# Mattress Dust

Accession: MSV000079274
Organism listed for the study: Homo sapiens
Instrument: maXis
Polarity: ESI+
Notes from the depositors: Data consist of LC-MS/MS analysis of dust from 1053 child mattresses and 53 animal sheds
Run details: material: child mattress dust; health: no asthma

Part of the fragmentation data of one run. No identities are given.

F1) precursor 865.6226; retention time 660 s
865.6212 999

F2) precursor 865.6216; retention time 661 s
865.6203 999
133.0822 27

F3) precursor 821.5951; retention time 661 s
821.5938 999

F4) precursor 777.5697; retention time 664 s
777.5698 999
184.0732 22
133.0829 12

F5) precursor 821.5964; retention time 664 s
821.5966 999

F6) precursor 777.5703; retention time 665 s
777.5689 999

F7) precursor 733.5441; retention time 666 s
733.5432 999
184.0747 18
731.5270 17

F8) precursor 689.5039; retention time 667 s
689.5110 999
335.2192 40
391.2477 22
336.2227 18
687.4988 16

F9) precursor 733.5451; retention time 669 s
733.5427 999
184.0761 19

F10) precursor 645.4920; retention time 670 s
645.4914 999

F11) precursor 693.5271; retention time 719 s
693.5275 999
691.5748 65
691.5109 30

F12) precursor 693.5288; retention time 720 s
693.5285 999
691.5886 39

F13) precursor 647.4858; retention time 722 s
647.4869 999
335.2186 218
645.4805 55

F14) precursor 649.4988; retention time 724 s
649.4990 999
647.4837 491
335.2162 72

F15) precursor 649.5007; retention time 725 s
649.5007 999
647.4848 299
335.2181 95
391.2442 29
336.2242 26

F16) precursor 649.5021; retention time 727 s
649.5019 999
647.4871 154
335.2210 22

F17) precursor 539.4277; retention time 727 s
539.4281 999

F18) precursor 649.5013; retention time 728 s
649.5006 999
647.4830 74

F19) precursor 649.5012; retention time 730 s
649.5004 999
647.4711 135
646.4673 47
562.4097 39

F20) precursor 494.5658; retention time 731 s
494.5661 999
270.3172 54

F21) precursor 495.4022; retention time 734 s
495.4011 999
270.3167 72

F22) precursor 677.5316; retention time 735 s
677.5325 999
675.5168 437
377.2672 84
378.2636 44

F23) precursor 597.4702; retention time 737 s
597.4705 999
142.9397 57
595.4563 56

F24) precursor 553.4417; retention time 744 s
553.4424 999
142.9385 157
551.6286 39
550.6321 23

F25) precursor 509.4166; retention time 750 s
509.4164 999
142.9383 110

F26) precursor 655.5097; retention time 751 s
655.5087 999
653.5200 48

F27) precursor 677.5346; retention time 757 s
677.5362 999
675.5198 223
307.2639 98
674.4834 54

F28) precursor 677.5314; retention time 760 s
677.5300 999
675.5056 61
307.2659 61

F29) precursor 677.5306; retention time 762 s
677.5315 999
675.5123 34

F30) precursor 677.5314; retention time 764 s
677.5316 999

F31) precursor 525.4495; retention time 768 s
525.4493 999
523.4327 306
250.2550 18

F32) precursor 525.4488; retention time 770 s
525.4478 999
523.4346 594
250.2497 47
264.2681 41

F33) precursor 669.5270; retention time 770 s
669.5278 999
666.5404 54
667.5367 35

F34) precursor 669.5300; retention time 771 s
669.5304 999
666.5420 121
309.2773 52
667.5362 40
283.2618 39
227.2082 29

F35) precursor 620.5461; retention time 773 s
227.2019 999
228.2038 227
199.1719 99
617.9471 59

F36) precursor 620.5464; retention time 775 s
227.2022 999
228.2031 200
199.1700 108
620.5383 36
241.2155 36

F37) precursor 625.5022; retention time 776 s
625.5028 999
622.5134 34
228.2024 15

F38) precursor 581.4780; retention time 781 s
581.4776 999

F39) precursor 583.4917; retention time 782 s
583.4911 999
581.4768 500

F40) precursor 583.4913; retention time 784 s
583.4909 999
581.4753 145

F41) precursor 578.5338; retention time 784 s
227.1995 999
199.1717 362
228.2054 230
253.2882 156

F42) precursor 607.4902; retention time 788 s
607.4910 999
605.5063 48
355.0725 46

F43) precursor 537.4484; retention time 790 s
537.4482 999

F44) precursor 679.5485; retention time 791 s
679.5507 999
677.5057 46
255.2314 45
227.2025 38
283.2663 26

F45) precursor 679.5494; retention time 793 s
679.5491 999
255.2289 35
227.2004 31
677.5234 29
283.2657 26

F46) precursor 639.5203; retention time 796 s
639.5196 999
636.5262 106
637.5338 47
283.2643 27

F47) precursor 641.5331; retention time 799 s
641.5312 999
639.5134 178
283.2635 33

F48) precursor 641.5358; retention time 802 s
641.5355 999
283.2687 8

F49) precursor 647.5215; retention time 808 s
647.5209 999
255.2340 134
644.5410 55
227.1995 43

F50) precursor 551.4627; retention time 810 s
551.4620 999
550.6310 51
551.6321 44
551.3646 29

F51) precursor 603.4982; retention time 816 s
603.4989 999
255.2319 102
256.2387 77
227.2006 76

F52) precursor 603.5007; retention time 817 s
603.5016 999
255.2338 133
269.2523 44
256.2391 34

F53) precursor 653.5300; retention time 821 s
653.5306 999
650.5463 29
256.2325 23

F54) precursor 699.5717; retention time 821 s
699.5708 999
307.2641 34

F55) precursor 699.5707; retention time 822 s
699.5715 999
307.2628 21
308.2624 18
697.5397 12

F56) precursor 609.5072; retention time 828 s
609.5066 999
607.5178 13

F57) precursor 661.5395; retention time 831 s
661.5392 999
308.2704 26

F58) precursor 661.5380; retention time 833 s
661.5374 999
269.2477 24
270.2525 14

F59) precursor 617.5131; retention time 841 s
617.5124 999
269.2509 50

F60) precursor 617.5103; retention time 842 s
617.5096 999
269.2497 43
255.2283 23

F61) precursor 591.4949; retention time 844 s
591.4944 999
590.5919 19

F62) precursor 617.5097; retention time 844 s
617.5093 999
269.2489 47

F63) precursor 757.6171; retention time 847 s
757.6168 999

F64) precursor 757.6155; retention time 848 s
757.6149 999

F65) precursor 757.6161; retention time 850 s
757.6168 999
226.9493 51
200.9507 33

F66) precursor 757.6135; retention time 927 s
757.6166 999
184.0741 178
